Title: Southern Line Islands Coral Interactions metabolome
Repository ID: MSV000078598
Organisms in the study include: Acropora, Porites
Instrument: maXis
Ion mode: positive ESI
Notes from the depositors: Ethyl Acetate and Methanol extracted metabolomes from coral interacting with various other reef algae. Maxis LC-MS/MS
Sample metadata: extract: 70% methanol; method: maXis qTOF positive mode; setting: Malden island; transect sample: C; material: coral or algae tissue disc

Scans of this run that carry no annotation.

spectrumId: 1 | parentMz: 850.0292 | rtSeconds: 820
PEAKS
136.059 : 12,
151.032 : 14,
460.985 : 16,
489.494 : 15,
518.807 : 20,
561.746 : 13,
585.089 : 14,
618.750 : 12,
642.763 : 17,
654.727 : 14,
675.107 : 13,
678.281 : 18,
701.713 : 13,
708.658 : 15,
721.977 : 19,
730.855 : 18,
733.031 : 13,
752.559 : 16,
755.636 : 16,
807.998 : 100,
809.003 : 55,
810.041 : 12

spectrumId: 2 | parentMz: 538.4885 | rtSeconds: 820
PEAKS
95.011 : 30,
154.006 : 33,
290.847 : 29,
302.974 : 34,
306.845 : 31,
332.132 : 30,
339.965 : 40,
348.978 : 32,
386.477 : 100,
395.484 : 94,
395.997 : 43,
404.486 : 59,
424.482 : 33,
433.488 : 42,
451.497 : 38,
452.017 : 33,
456.926 : 36,
457.309 : 33,
473.297 : 35,
478.821 : 39,
495.569 : 31,
498.505 : 31

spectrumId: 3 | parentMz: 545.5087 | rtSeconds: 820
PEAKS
115.958 : 16,
133.973 : 17,
393.889 : 17,
442.481 : 27,
451.494 : 23,
452.004 : 32,
463.309 : 17,
480.480 : 25,
482.495 : 16,
487.800 : 17,
496.494 : 16,
496.826 : 18,
498.490 : 100,
499.003 : 21,
499.487 : 17,
500.508 : 18,
504.486 : 20,
507.495 : 49,
508.002 : 32,
509.200 : 21,
517.001 : 18,
518.509 : 17

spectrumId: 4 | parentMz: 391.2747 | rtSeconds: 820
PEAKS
48.925 : 18,
121.025 : 18,
149.023 : 100,
150.028 : 29,
150.092 : 18,
176.108 : 13,
235.091 : 15,
236.904 : 12,
249.103 : 17,
249.144 : 14,
249.851 : 16,
250.909 : 12,
269.944 : 17,
278.201 : 11,
300.060 : 19,
312.864 : 12,
313.139 : 16,
314.874 : 14,
328.244 : 17,
343.195 : 12,
363.353 : 18,
389.277 : 15

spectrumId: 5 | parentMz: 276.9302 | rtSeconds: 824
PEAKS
98.002 : 40,
113.962 : 33,
115.963 : 58,
135.940 : 35,
136.919 : 31,
149.018 : 33,
162.932 : 34,
165.905 : 30,
169.087 : 31,
183.908 : 52,
195.911 : 29,
198.931 : 83,
200.927 : 32,
213.923 : 30,
215.103 : 30,
216.939 : 36,
234.953 : 64,
235.953 : 30,
236.951 : 100,
263.895 : 48,
264.041 : 38,
275.102 : 39

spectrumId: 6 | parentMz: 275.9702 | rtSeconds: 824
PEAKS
124.976 : 32,
133.096 : 27,
135.023 : 36,
162.917 : 30,
165.906 : 28,
165.936 : 43,
167.018 : 34,
167.914 : 32,
168.921 : 34,
169.968 : 43,
183.912 : 61,
186.926 : 28,
197.011 : 28,
198.932 : 48,
200.951 : 39,
213.978 : 30,
216.939 : 34,
218.944 : 28,
223.004 : 43,
234.952 : 100,
236.947 : 28,
274.179 : 44

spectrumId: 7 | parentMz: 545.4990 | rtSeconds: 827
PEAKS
424.472 : 33,
430.829 : 47,
433.469 : 26,
433.979 : 25,
440.814 : 27,
442.484 : 100,
442.977 : 26,
443.484 : 31,
451.493 : 50,
451.982 : 31,
480.483 : 27,
480.973 : 32,
482.464 : 25,
485.771 : 28,
490.000 : 25,
498.492 : 82,
498.995 : 88,
499.502 : 44,
500.479 : 27,
501.148 : 25,
507.492 : 82,
508.500 : 27

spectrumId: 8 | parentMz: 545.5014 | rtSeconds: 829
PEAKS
115.962 : 34,
324.870 : 24,
426.482 : 31,
433.900 : 30,
435.481 : 24,
436.844 : 34,
438.852 : 24,
441.014 : 26,
442.481 : 29,
451.489 : 30,
451.990 : 42,
480.796 : 23,
480.984 : 60,
484.044 : 26,
494.031 : 29,
498.491 : 100,
498.990 : 81,
507.450 : 25,
507.501 : 81,
507.997 : 45,
508.017 : 24,
508.500 : 24

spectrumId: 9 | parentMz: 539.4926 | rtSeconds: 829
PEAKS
89.874 : 38,
153.059 : 33,
185.081 : 37,
264.993 : 34,
302.970 : 38,
321.970 : 34,
362.807 : 35,
386.476 : 89,
395.486 : 100,
395.979 : 58,
397.468 : 36,
404.478 : 39,
411.134 : 35,
424.475 : 66,
424.979 : 52,
442.488 : 72,
451.495 : 64,
451.986 : 65,
462.812 : 35,
470.478 : 40,
500.654 : 34,
507.499 : 47

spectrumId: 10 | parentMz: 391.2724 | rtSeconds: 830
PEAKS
48.966 : 13,
121.025 : 11,
149.001 : 11,
149.022 : 100,
150.023 : 11,
211.033 : 17,
213.018 : 15,
222.104 : 13,
248.020 : 14,
252.912 : 14,
268.924 : 10,
276.861 : 21,
286.882 : 13,
289.051 : 10,
307.302 : 10,
309.116 : 13,
310.900 : 14,
320.925 : 12,
333.210 : 10,
343.265 : 13,
369.874 : 10,
389.261 : 13

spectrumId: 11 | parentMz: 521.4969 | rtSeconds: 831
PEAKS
137.096 : 20,
321.956 : 20,
395.130 : 19,
395.486 : 21,
399.944 : 19,
403.966 : 21,
424.468 : 26,
425.475 : 22,
432.467 : 23,
433.477 : 20,
442.492 : 67,
444.495 : 20,
446.818 : 21,
451.493 : 21,
462.996 : 25,
480.481 : 40,
498.498 : 100,
499.003 : 19,
499.482 : 23,
500.671 : 19,
507.501 : 62,
516.466 : 19

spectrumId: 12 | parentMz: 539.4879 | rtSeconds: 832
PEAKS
160.210 : 18,
312.006 : 17,
395.484 : 34,
402.296 : 14,
424.472 : 23,
433.481 : 14,
433.519 : 15,
442.488 : 38,
442.988 : 15,
451.491 : 57,
451.996 : 18,
480.478 : 45,
481.019 : 18,
489.492 : 28,
495.598 : 14,
498.491 : 100,
498.990 : 22,
499.483 : 21,
507.496 : 87,
508.000 : 44,
510.009 : 17,
516.515 : 18

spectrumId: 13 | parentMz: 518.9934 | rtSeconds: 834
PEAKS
334.894 : 41,
367.974 : 36,
395.482 : 86,
395.990 : 82,
404.490 : 42,
418.814 : 44,
424.484 : 42,
424.732 : 40,
425.467 : 40,
434.858 : 37,
442.486 : 75,
451.489 : 62,
480.480 : 41,
480.986 : 38,
481.499 : 40,
489.490 : 42,
489.692 : 43,
498.491 : 93,
498.992 : 100,
499.502 : 39,
507.499 : 99,
508.009 : 64

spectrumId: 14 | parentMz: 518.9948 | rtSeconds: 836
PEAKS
95.013 : 22,
380.860 : 24,
395.485 : 42,
396.476 : 20,
398.750 : 20,
424.459 : 20,
433.983 : 19,
442.479 : 20,
442.990 : 19,
451.492 : 89,
453.499 : 19,
453.988 : 23,
480.487 : 35,
498.493 : 100,
499.003 : 37,
499.505 : 20,
502.298 : 24,
507.496 : 35,
508.004 : 35,
508.383 : 26,
508.497 : 37,
516.527 : 24

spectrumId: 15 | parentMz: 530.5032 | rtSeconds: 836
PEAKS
95.014 : 51,
102.072 : 51,
248.977 : 46,
368.981 : 46,
424.487 : 59,
433.987 : 64,
434.497 : 44,
437.032 : 55,
442.491 : 49,
444.864 : 52,
448.950 : 56,
451.488 : 53,
452.499 : 55,
455.014 : 45,
472.492 : 55,
480.486 : 46,
499.514 : 45,
499.545 : 77,
508.513 : 73,
509.987 : 57,
511.019 : 100,
520.023 : 45

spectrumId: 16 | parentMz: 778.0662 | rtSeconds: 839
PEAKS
293.252 : 21,
441.073 : 30,
476.850 : 27,
573.958 : 37,
623.716 : 9,
628.647 : 11,
646.771 : 22,
669.775 : 36,
678.571 : 39,
693.988 : 100,
694.991 : 27,
718.820 : 32,
730.721 : 28,
736.040 : 27,
737.061 : 26,
737.721 : 13

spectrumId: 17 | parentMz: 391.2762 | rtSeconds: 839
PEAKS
116.967 : 14,
134.944 : 17,
149.022 : 100,
150.031 : 16,
150.949 : 11,
168.033 : 18,
213.102 : 17,
264.895 : 15,
270.863 : 14,
272.888 : 10,
278.975 : 14,
286.919 : 15,
288.953 : 17,
309.151 : 16,
310.917 : 15,
313.266 : 15,
327.155 : 10,
335.193 : 36,
340.931 : 27,
350.870 : 18,
360.245 : 16,
389.242 : 15
